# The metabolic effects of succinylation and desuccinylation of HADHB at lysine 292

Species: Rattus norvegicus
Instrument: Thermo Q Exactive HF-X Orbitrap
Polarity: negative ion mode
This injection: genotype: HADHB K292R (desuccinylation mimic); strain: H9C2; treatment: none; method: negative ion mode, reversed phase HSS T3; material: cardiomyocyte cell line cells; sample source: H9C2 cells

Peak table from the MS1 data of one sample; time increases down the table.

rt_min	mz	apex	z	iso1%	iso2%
0.19	565.0431	4.4e5	-	-	-
0.20	219.0500	4.1e5	-	-	-
0.43	166.0160	4.0e5	-	-	-
0.55	187.8599	6.3e5	-	-	-
0.58	201.0243	5.1e6	1	15	9
0.58	162.8382	2.6e6	-	-	-
0.58	164.8351	8.8e5	-	-	-
0.58	176.9803	6.9e5	-	-	-
0.58	186.8822	5.0e5	-	-	-
0.59	184.8854	9.2e5	-	-	-
0.59	146.9652	6.8e5	-	-	-
0.60	314.9789	3.5e6	-	-	-
0.60	86.0237	1.2e6	-	-	-
0.60	283.0288	1.2e6	-	-	-
0.60	337.2354	9.2e5	-	-	-
0.61	478.9854	4.7e6	-	-	-
0.61	171.0270	4.1e6	-	-	-
0.61	362.9802	3.4e6	-	-	-
0.61	396.9824	2.4e6	-	-	-
0.61	143.9901	1.5e6	-	-	-
0.61	183.0267	9.7e5	-	-	-
0.61	417.0359	9.3e5	-	-	-
0.63	444.9833	2.8e6	-	-	-
0.63	526.9881	2.7e6	-	-	-
0.63	772.9969	1.6e6	-	-	-
0.63	282.9752	9.8e5	-	-	-
0.65	813.0173	5.5e6	-	-	-
0.65	895.0183	3.8e6	-	-	-
0.65	962.0452	3.2e6	-	-	-
0.65	79.4484	2.8e6	-	-	-
0.65	291.0071	2.8e6	-	-	-
0.65	373.0091	2.7e6	-	-	-
0.65	76.2547	2.5e6	-	-	-
0.65	455.0144	1.9e6	-	-	-
0.65	447.0350	1.6e6	-	-	-
0.65	145.0973	1.5e6	-	-	-
0.66	127.9955	3.1e6	-	-	-
0.66	96.7552	2.4e6	-	-	-
0.66	209.0035	2.0e6	-	-	-
0.66	238.9938	2.0e6	-	-	-
0.66	227.1016	1.7e6	-	-	-
0.66	96.7588	1.1e6	-	-	-
0.71	296.8858	4.5e6	-	-	-
0.71	258.9300	4.2e6	-	-	-
0.71	354.8463	2.4e6	-	-	-
0.73	472.6931	4.7e6	-	-	-
0.73	216.8805	4.1e6	-	-	-
0.73	527.6579	3.9e6	-	-	-
0.73	498.6757	3.7e6	-	-	-
0.73	702.5361	3.6e6	-	-	-
0.73	818.4566	3.5e6	-	-	-
0.73	438.7211	3.0e6	-	-	-
0.73	409.7422	1.4e6	-	-	-
0.74	332.7496	5.8e6	-	-	-
0.74	274.7923	5.7e6	-	-	-
0.74	398.7288	5.6e6	-	-	-
0.74	573.6027	5.6e6	-	-	-
0.74	228.8127	5.5e6	-	-	-
0.74	718.5061	5.5e6	-	-	-
0.74	427.7063	5.5e6	-	-	-
0.74	513.6494	5.0e6	-	-	-
0.74	462.6428	4.8e6	-	-	-
0.74	428.7032	4.5e6	-	-	-
0.74	308.8190	4.5e6	-	-	-
0.74	600.5988	4.4e6	-	-	-
0.74	530.6552	4.1e6	-	-	-
0.74	588.6143	4.1e6	-	-	-
0.74	370.7495	3.9e6	-	-	-
0.74	457.6831	3.0e6	-	-	-
0.74	366.7575	2.9e6	-	-	-
0.74	510.6194	2.8e6	-	-	-
0.74	572.6090	2.8e6	-	-	-
0.74	425.7101	2.7e6	-	-	-
0.74	354.7997	2.5e6	-	-	-
0.74	668.5302	2.5e6	-	-	-
0.74	364.7798	2.5e6	-	-	-
0.74	441.7155	2.2e6	-	-	-
0.74	483.6694	2.1e6	-	-	-
0.74	339.7701	1.5e6	-	-	-
0.74	462.6897	1.5e6	-	-	-
0.74	154.0614	1.4e6	-	-	-
0.74	676.5058	1.3e6	-	-	-
0.75	400.6904	5.7e6	-	-	-
0.75	792.4226	5.7e6	-	-	-
0.75	408.7643	5.7e6	-	-	-
0.75	288.7686	5.4e6	-	-	-
0.75	810.3997	5.3e6	-	-	-
0.75	514.6467	5.2e6	-	-	-
0.75	515.6440	5.1e6	-	-	-
0.75	402.6905	5.0e6	-	-	-
0.75	168.8569	5.0e6	-	-	-
0.75	620.5437	4.7e6	-	-	-
0.75	516.6048	4.7e6	-	-	-
0.75	574.5596	4.7e6	-	-	-
0.75	545.6231	4.7e6	-	-	-
0.75	580.5589	4.7e6	-	-	-
0.75	166.8596	4.6e6	-	-	-
0.75	346.7276	4.5e6	-	-	-
0.75	581.5900	4.5e6	-	-	-
0.75	404.6848	4.1e6	-	-	-
